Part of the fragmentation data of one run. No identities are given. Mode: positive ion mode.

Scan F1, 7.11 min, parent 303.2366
- peak 75.026 I=6
- peak 93.036 I=2
- peak 104.982 I=9
- peak 118.998 I=25
- peak 121.014 I=100
- peak 121.091 I=2
- peak 122.993 I=5
- peak 137.009 I=87
- peak 138.989 I=9
- peak 139.024 I=3
- peak 153.004 I=45
- peak 154.984 I=2
- peak 155.020 I=16
- peak 156.997 I=4
- peak 171.014 I=33

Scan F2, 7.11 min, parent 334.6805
- peak 121.014 I=30
- peak 122.014 I=27
- peak 123.011 I=100
- peak 124.011 I=12
- peak 137.009 I=23
- peak 138.010 I=14
- peak 139.006 I=45
- peak 154.004 I=15
- peak 155.000 I=39
- peak 157.016 I=11
- peak 171.014 I=11
- peak 173.011 I=21
- peak 207.105 I=25
- peak 223.100 I=12
- peak 225.115 I=18
- peak 233.139 I=11
- peak 252.983 I=13
- peak 270.994 I=12

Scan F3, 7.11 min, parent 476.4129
- peak 121.014 I=41
- peak 137.008 I=33
- peak 153.004 I=17
- peak 179.001 I=11
- peak 203.086 I=11
- peak 212.090 I=9
- peak 221.096 I=30
- peak 230.100 I=18
- peak 245.132 I=20
- peak 254.137 I=26
- peak 263.142 I=76
- peak 264.141 I=9
- peak 272.147 I=26
- peak 317.181 I=10
- peak 326.185 I=100
- peak 326.686 I=40
- peak 327.184 I=19
- peak 335.189 I=18

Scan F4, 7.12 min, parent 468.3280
- peak 137.008 I=35
- peak 153.003 I=37
- peak 221.103 I=51
- peak 239.115 I=48
- peak 263.143 I=20
- peak 314.211 I=100
- peak 314.712 I=51
- peak 315.216 I=38
- peak 318.196 I=22
- peak 318.696 I=22
- peak 323.213 I=62
- peak 324.224 I=27
- peak 326.186 I=64
- peak 326.686 I=40
- peak 327.188 I=23
- peak 410.399 I=28
- peak 465.280 I=58
- peak 466.285 I=25

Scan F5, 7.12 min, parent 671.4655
- peak 137.009 I=10
- peak 153.003 I=12
- peak 326.186 I=18
- peak 338.231 I=49
- peak 338.732 I=40
- peak 339.232 I=20
- peak 345.223 I=11
- peak 347.234 I=31
- peak 347.737 I=23
- peak 348.238 I=14
- peak 363.171 I=10
- peak 364.185 I=18
- peak 364.687 I=11
- peak 367.218 I=12
- peak 367.264 I=67
- peak 368.265 I=15
- peak 369.277 I=25
- peak 669.439 I=100

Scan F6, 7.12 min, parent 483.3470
- peak 137.009 I=15
- peak 153.003 I=17
- peak 171.016 I=10
- peak 221.104 I=22
- peak 239.113 I=29
- peak 263.143 I=15
- peak 264.141 I=17
- peak 323.241 I=13
- peak 326.185 I=32
- peak 326.685 I=63
- peak 327.185 I=100
- peak 327.687 I=41
- peak 328.183 I=24
- peak 328.683 I=13
- peak 336.191 I=10
- peak 467.337 I=37
- peak 469.352 I=26
- peak 480.265 I=9

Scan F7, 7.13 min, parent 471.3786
- peak 118.999 I=11
- peak 121.014 I=44
- peak 134.994 I=9
- peak 137.009 I=100
- peak 139.007 I=9
- peak 153.004 I=72
- peak 155.018 I=20
- peak 171.014 I=42
- peak 172.013 I=7
- peak 179.003 I=15
- peak 194.995 I=9
- peak 221.101 I=21
- peak 239.113 I=19
- peak 318.196 I=11
- peak 319.195 I=7
- peak 326.184 I=7
- peak 469.275 I=30
- peak 469.366 I=8

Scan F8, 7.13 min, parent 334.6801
- peak 121.014 I=52
- peak 122.013 I=32
- peak 123.011 I=100
- peak 137.009 I=32
- peak 138.009 I=23
- peak 139.006 I=63
- peak 149.044 I=13
- peak 153.004 I=17
- peak 154.003 I=17
- peak 155.001 I=43
- peak 157.016 I=15
- peak 173.013 I=22
- peak 207.105 I=21
- peak 225.117 I=17
- peak 238.969 I=11
- peak 252.983 I=9
- peak 256.977 I=9
- peak 270.993 I=10

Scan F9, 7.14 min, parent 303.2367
- peak 75.026 I=4
- peak 104.983 I=10
- peak 118.999 I=26
- peak 121.013 I=100
- peak 122.993 I=10
- peak 137.009 I=79
- peak 138.987 I=7
- peak 139.024 I=2
- peak 153.003 I=41
- peak 155.018 I=14
- peak 156.997 I=4
- peak 171.013 I=29

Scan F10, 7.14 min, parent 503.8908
- peak 221.103 I=32
- peak 239.112 I=57
- peak 338.230 I=100
- peak 338.731 I=44
- peak 339.232 I=39
- peak 340.233 I=16
- peak 347.236 I=73
- peak 347.737 I=42
- peak 348.233 I=20
- peak 465.320 I=28
- peak 467.334 I=35
- peak 471.369 I=15
- peak 483.329 I=38
- peak 484.332 I=16
- peak 485.341 I=24
- peak 501.246 I=35
- peak 501.333 I=30
- peak 502.338 I=15

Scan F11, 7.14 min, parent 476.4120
- peak 121.014 I=49
- peak 137.008 I=37
- peak 153.004 I=19
- peak 171.014 I=14
- peak 179.001 I=17
- peak 179.049 I=12
- peak 188.053 I=12
- peak 221.096 I=37
- peak 230.101 I=20
- peak 245.133 I=22
- peak 254.138 I=28
- peak 263.142 I=100
- peak 264.142 I=15
- peak 272.147 I=27
- peak 326.184 I=98
- peak 326.687 I=34
- peak 327.184 I=24
- peak 335.188 I=17

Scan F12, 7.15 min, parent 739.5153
- peak 329.193 I=16
- peak 367.264 I=63
- peak 368.269 I=14
- peak 381.243 I=24
- peak 383.231 I=22
- peak 385.242 I=25
- peak 395.295 I=73
- peak 396.298 I=22
- peak 401.240 I=23
- peak 403.253 I=33
- peak 410.276 I=42
- peak 410.777 I=33
- peak 431.247 I=46
- peak 433.296 I=100
- peak 434.303 I=48
- peak 435.296 I=21
- peak 736.484 I=15
- peak 737.475 I=59

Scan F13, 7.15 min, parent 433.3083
- peak 164.986 I=53
- peak 165.986 I=9
- peak 166.983 I=5
- peak 179.001 I=100
- peak 180.002 I=20
- peak 180.981 I=35
- peak 181.981 I=7
- peak 194.997 I=51
- peak 195.996 I=9
- peak 196.977 I=14
- peak 197.012 I=31
- peak 198.012 I=6
- peak 198.991 I=16
- peak 210.991 I=18
- peak 213.007 I=26
- peak 214.987 I=16
- peak 229.002 I=23
- peak 249.080 I=8

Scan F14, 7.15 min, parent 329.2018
- peak 77.006 I=12
- peak 104.983 I=6
- peak 118.998 I=15
- peak 121.014 I=100
- peak 122.014 I=11
- peak 122.993 I=4
- peak 123.012 I=5
- peak 137.009 I=61
- peak 138.009 I=8
- peak 138.988 I=3
- peak 139.006 I=3
- peak 139.023 I=3
- peak 153.004 I=31
- peak 154.004 I=3
- peak 155.019 I=12
- peak 171.014 I=20
- peak 205.109 I=3
- peak 223.118 I=3

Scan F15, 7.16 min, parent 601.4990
- peak 164.986 I=26
- peak 179.002 I=81
- peak 180.002 I=15
- peak 180.981 I=19
- peak 194.996 I=47
- peak 197.011 I=34
- peak 210.991 I=15
- peak 213.005 I=28
- peak 214.987 I=14
- peak 229.002 I=25
- peak 249.079 I=16
- peak 263.095 I=14
- peak 267.091 I=18
- peak 281.105 I=19
- peak 305.247 I=11
- peak 319.224 I=100
- peak 320.228 I=20
- peak 321.238 I=15

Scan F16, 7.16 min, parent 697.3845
- peak 319.224 I=6
- peak 326.184 I=6
- peak 345.158 I=23
- peak 346.161 I=5
- peak 363.169 I=31
- peak 364.175 I=8
- peak 381.178 I=37
- peak 382.185 I=9
- peak 391.163 I=84
- peak 392.165 I=25
- peak 393.163 I=11
- peak 409.173 I=100
- peak 410.177 I=25
- peak 411.174 I=11
- peak 633.352 I=10
- peak 651.357 I=14
- peak 695.537 I=11
- peak 697.393 I=12

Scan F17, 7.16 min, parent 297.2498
- peak 67.055 I=5
- peak 69.071 I=4
- peak 71.049 I=3
- peak 79.054 I=9
- peak 81.034 I=3
- peak 81.072 I=7
- peak 91.055 I=8
- peak 93.070 I=10
- peak 95.049 I=100
- peak 95.084 I=10
- peak 96.056 I=3
- peak 99.043 I=3
- peak 105.071 I=6
- peak 107.085 I=3
- peak 109.101 I=3
- peak 177.163 I=3
- peak 221.188 I=4
- peak 295.318 I=14

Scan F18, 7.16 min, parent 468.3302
- peak 137.008 I=48
- peak 153.003 I=37
- peak 171.014 I=37
- peak 221.101 I=32
- peak 239.114 I=66
- peak 306.213 I=24
- peak 314.210 I=100
- peak 314.712 I=36
- peak 315.217 I=40
- peak 318.196 I=47
- peak 323.215 I=54
- peak 323.715 I=26
- peak 324.222 I=34
- peak 326.185 I=73
- peak 326.684 I=44
- peak 327.184 I=26
- peak 433.298 I=21
- peak 465.281 I=48

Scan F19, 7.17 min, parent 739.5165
- peak 329.194 I=15
- peak 367.263 I=47
- peak 368.269 I=13
- peak 385.245 I=15
- peak 395.292 I=48
- peak 396.299 I=21
- peak 401.237 I=15
- peak 402.241 I=12
- peak 403.254 I=26
- peak 410.279 I=28
- peak 410.780 I=16
- peak 411.275 I=14
- peak 429.230 I=13
- peak 431.250 I=33
- peak 433.298 I=100
- peak 434.301 I=35
- peak 435.296 I=31
- peak 737.478 I=48

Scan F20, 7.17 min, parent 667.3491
- peak 319.223 I=59
- peak 320.230 I=15
- peak 321.239 I=57
- peak 322.244 I=16
- peak 323.251 I=15
- peak 334.169 I=23
- peak 338.230 I=69
- peak 338.732 I=45
- peak 339.232 I=16
- peak 345.218 I=17
- peak 347.236 I=52
- peak 347.736 I=29
- peak 348.237 I=18
- peak 364.188 I=15
- peak 367.263 I=100
- peak 368.265 I=40
- peak 369.274 I=20
- peak 649.319 I=19

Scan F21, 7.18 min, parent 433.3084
- peak 164.985 I=50
- peak 165.986 I=8
- peak 179.001 I=100
- peak 180.002 I=18
- peak 180.981 I=32
- peak 181.981 I=6
- peak 194.996 I=58
- peak 195.997 I=9
- peak 196.976 I=13
- peak 197.012 I=28
- peak 198.012 I=6
- peak 198.992 I=14
- peak 210.991 I=18
- peak 213.007 I=23
- peak 214.987 I=15
- peak 229.002 I=22
- peak 249.080 I=11
- peak 267.090 I=6

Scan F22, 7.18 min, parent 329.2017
- peak 77.006 I=8
- peak 104.983 I=6
- peak 118.998 I=14
- peak 121.014 I=100
- peak 122.014 I=10
- peak 122.994 I=4
- peak 123.011 I=5
- peak 137.009 I=62
- peak 138.009 I=6
- peak 138.989 I=3
- peak 139.006 I=3
- peak 153.004 I=29
- peak 154.004 I=4
- peak 155.019 I=9
- peak 171.014 I=18
- peak 172.013 I=2
- peak 205.107 I=3

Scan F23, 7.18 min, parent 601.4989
- peak 164.986 I=35
- peak 179.001 I=97
- peak 180.982 I=21
- peak 194.996 I=74
- peak 197.011 I=41
- peak 198.991 I=18
- peak 210.992 I=19
- peak 213.007 I=25
- peak 214.986 I=12
- peak 229.002 I=26
- peak 249.081 I=22
- peak 263.094 I=20
- peak 267.091 I=18
- peak 281.106 I=24
- peak 305.244 I=21
- peak 319.224 I=100
- peak 320.226 I=21
- peak 321.239 I=13

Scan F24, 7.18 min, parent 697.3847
- peak 326.184 I=9
- peak 345.158 I=20
- peak 363.169 I=31
- peak 364.173 I=11
- peak 381.179 I=38
- peak 382.181 I=7
- peak 383.180 I=5
- peak 391.164 I=87
- peak 392.164 I=28
- peak 393.165 I=9
- peak 409.174 I=100
- peak 410.176 I=30
- peak 411.173 I=12
- peak 633.349 I=11
- peak 651.366 I=11
- peak 652.362 I=6
- peak 695.536 I=11
- peak 697.394 I=18

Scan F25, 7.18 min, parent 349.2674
- peak 77.006 I=5
- peak 118.999 I=10
- peak 121.014 I=100
- peak 122.014 I=11
- peak 123.012 I=8
- peak 137.009 I=62
- peak 138.008 I=8
- peak 139.006 I=4
- peak 153.004 I=33
- peak 154.003 I=5
- peak 155.020 I=11
- peak 171.014 I=19
- peak 172.015 I=4
- peak 179.002 I=4
- peak 205.107 I=12
- peak 221.099 I=6
- peak 223.118 I=8
- peak 263.143 I=3

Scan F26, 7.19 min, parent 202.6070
- peak 75.027 I=36
- peak 96.988 I=13
- peak 97.995 I=16
- peak 100.937 I=26
- peak 104.983 I=50
- peak 114.954 I=13
- peak 116.005 I=15
- peak 116.968 I=14
- peak 118.998 I=100
- peak 121.014 I=87
- peak 122.993 I=24
- peak 133.008 I=17
- peak 137.009 I=96
- peak 138.989 I=17
- peak 153.004 I=59
- peak 155.020 I=26
- peak 156.998 I=18
- peak 171.015 I=42

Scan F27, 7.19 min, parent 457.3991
- peak 109.101 I=6
- peak 118.999 I=13
- peak 121.014 I=100
- peak 122.015 I=14
- peak 123.012 I=6
- peak 123.117 I=8
- peak 133.101 I=5
- peak 137.008 I=74
- peak 138.009 I=12
- peak 139.007 I=6
- peak 153.003 I=34
- peak 154.004 I=7
- peak 155.020 I=15
- peak 171.014 I=31
- peak 179.004 I=5
- peak 263.142 I=5
- peak 439.306 I=7
- peak 455.290 I=13

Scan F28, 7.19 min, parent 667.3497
- peak 121.014 I=8
- peak 319.225 I=24
- peak 320.225 I=8
- peak 321.240 I=49
- peak 322.245 I=9
- peak 338.231 I=55
- peak 338.731 I=26
- peak 339.229 I=14
- peak 346.226 I=11
- peak 347.236 I=31
- peak 347.734 I=19
- peak 348.235 I=13
- peak 364.181 I=10
- peak 367.264 I=100
- peak 368.267 I=33
- peak 369.269 I=16
- peak 649.321 I=10
- peak 651.309 I=7

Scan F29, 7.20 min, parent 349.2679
- peak 77.005 I=4
- peak 104.983 I=4
- peak 118.998 I=12
- peak 121.014 I=100
- peak 122.014 I=14
- peak 123.011 I=9
- peak 137.008 I=70
- peak 138.009 I=10
- peak 139.008 I=6
- peak 153.004 I=33
- peak 154.004 I=6
- peak 155.019 I=12
- peak 171.014 I=22
- peak 179.001 I=4
- peak 205.108 I=9
- peak 221.100 I=4
- peak 223.117 I=5
- peak 263.143 I=4

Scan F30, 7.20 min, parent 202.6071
- peak 75.027 I=25
- peak 100.937 I=18
- peak 104.983 I=38
- peak 114.951 I=12
- peak 114.998 I=19
- peak 116.005 I=10
- peak 116.971 I=7
- peak 118.998 I=61
- peak 121.014 I=74
- peak 122.994 I=22
- peak 124.003 I=22
- peak 132.965 I=11
- peak 137.009 I=100
- peak 138.990 I=8
- peak 153.004 I=43
- peak 155.019 I=17
- peak 156.999 I=20
- peak 171.014 I=25

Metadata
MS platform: maXis
Run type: blank
Data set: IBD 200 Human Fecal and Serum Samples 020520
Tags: human, fecal, IBD
